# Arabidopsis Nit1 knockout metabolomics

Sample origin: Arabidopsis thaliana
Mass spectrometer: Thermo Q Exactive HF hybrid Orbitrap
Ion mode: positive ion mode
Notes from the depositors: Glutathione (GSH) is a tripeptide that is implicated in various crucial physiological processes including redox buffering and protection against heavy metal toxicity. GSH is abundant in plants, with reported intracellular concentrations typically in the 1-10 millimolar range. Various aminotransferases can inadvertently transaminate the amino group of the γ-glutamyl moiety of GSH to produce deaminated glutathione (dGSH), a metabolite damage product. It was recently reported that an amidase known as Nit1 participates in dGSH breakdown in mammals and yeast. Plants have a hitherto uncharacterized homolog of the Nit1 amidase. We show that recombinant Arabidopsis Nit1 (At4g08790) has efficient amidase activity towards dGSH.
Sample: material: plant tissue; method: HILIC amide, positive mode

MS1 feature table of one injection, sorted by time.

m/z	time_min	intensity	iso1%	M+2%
418.1349	7.87	1.3e6	20	-
269.0748	7.87	1.1e6	-	-
213.0985	7.88	4.9e6	-	-
222.1161	7.88	4.9e6	10	6
245.1499	7.88	3.0e6	10	-
120.0657	7.88	1.8e6	-	-
355.1140	7.88	1.9e6	18	-
302.1713	7.88	1.1e6	-	-
259.0217	7.88	1.1e6	-	-
138.0551	7.88	9.2e5	-	-
464.2873	7.89	8.3e6	23	3
292.2022	7.89	3.3e6	15	-
219.1342	7.89	2.4e6	12	-
150.0763	7.89	1.8e6	-	-
276.1742	7.89	1.4e6	-	-
300.1082	7.89	1.0e6	19	-
148.0969	7.90	2.2e6	6	-
61.0400	7.90	1.3e6	-	-
188.1031	7.90	1.2e6	-	-
228.1079	7.90	1.1e6	-	-
243.0480	7.90	9.9e5	-	-
260.1608	7.90	9.8e5	-	-
129.0547	7.90	9.3e5	-	-
204.0869	7.91	4.1e6	9	-
249.0373	7.91	3.8e6	8	7
289.0492	7.91	2.9e6	11	-
193.0709	7.91	2.2e6	8	-
247.1291	7.91	2.0e6	-	-
345.0158	7.91	1.9e6	5	8
329.0417	7.91	1.7e6	8	-
362.0863	7.91	1.6e6	16	-
348.1404	7.91	1.1e6	-	-
529.2221	7.91	1.9e6	28	-
261.1448	7.91	1.7e6	16	-
180.0691	7.92	4.7e6	9	5
248.1131	7.92	3.9e6	10	-
166.0535	7.92	1.9e6	-	-
230.1027	7.92	1.3e6	-	-
130.0500	7.93	4.3e6	-	-
147.0223	7.93	1.2e6	-	-
228.0982	7.93	1.2e6	-	-
217.1549	7.93	1.0e6	-	-
115.0868	7.94	2.2e6	6	-
232.1407	7.94	2.0e6	12	-
515.2606	7.96	4.8e6	25	6
258.1452	7.96	3.8e6	17	-
136.0928	7.96	3.7e6	-	-
269.1843	7.96	3.5e6	-	-
471.1173	7.96	3.1e6	21	-
605.2057	7.96	2.6e6	24	-
233.1133	7.96	2.4e6	-	-
375.1152	7.96	2.0e6	14	-
235.1114	7.96	2.0e6	-	-
212.1033	7.96	1.5e6	-	-
388.1818	7.96	1.2e6	21	-
323.1242	7.96	9.0e5	-	-
224.0955	7.96	1.2e6	-	-
86.0602	7.97	3.0e6	-	-
206.0848	7.97	2.9e6	-	-
353.1348	7.98	1.5e6	19	-
303.1379	7.98	1.3e6	10	-
300.1293	7.99	3.1e6	13	3
173.0559	7.99	2.3e6	-	-
241.0743	7.99	2.1e6	-	-
365.1825	7.99	1.8e6	18	-
553.1439	7.99	1.4e6	21	-
114.0551	7.99	1.1e6	-	-
345.2138	7.99	8.9e5	-	-
280.1395	7.99	6.6e6	-	-
343.0431	7.99	4.9e6	11	-
337.1398	7.99	4.6e6	17	-
130.0500	7.99	4.6e6	-	-
136.0992	7.99	4.5e6	-	-
265.0679	7.99	4.3e6	15	11
171.0766	7.99	4.0e6	-	-
332.1455	7.99	4.0e6	13	-
394.1350	7.99	2.7e6	19	-
366.1697	7.99	1.6e6	-	-
260.1608	7.99	1.5e6	-	-
304.1772	7.99	1.5e6	16	-
196.0641	7.99	1.3e6	-	-
129.0370	7.99	1.1e6	-	-
258.0976	7.99	1.0e6	-	-
286.1037	7.99	9.8e5	-	-
266.1602	8.00	5.6e6	13	-
327.0690	8.00	1.9e6	-	-
322.1133	8.00	1.3e6	-	-
120.0657	8.02	4.4e6	-	-
176.0668	8.02	2.3e6	-	-
527.1306	8.02	9.4e5	28	-
256.0819	8.02	7.2e6	12	-
162.0762	8.02	6.5e6	6	-
203.1029	8.02	4.9e6	9	-
180.0869	8.02	4.7e6	7	-
262.1289	8.02	1.2e6	11	-
198.0488	8.02	1.2e6	-	-
245.1499	8.02	9.9e5	-	-
407.0778	8.02	8.9e5	-	-
147.0765	8.03	4.0e6	-	-
176.1032	8.03	3.4e6	7	-
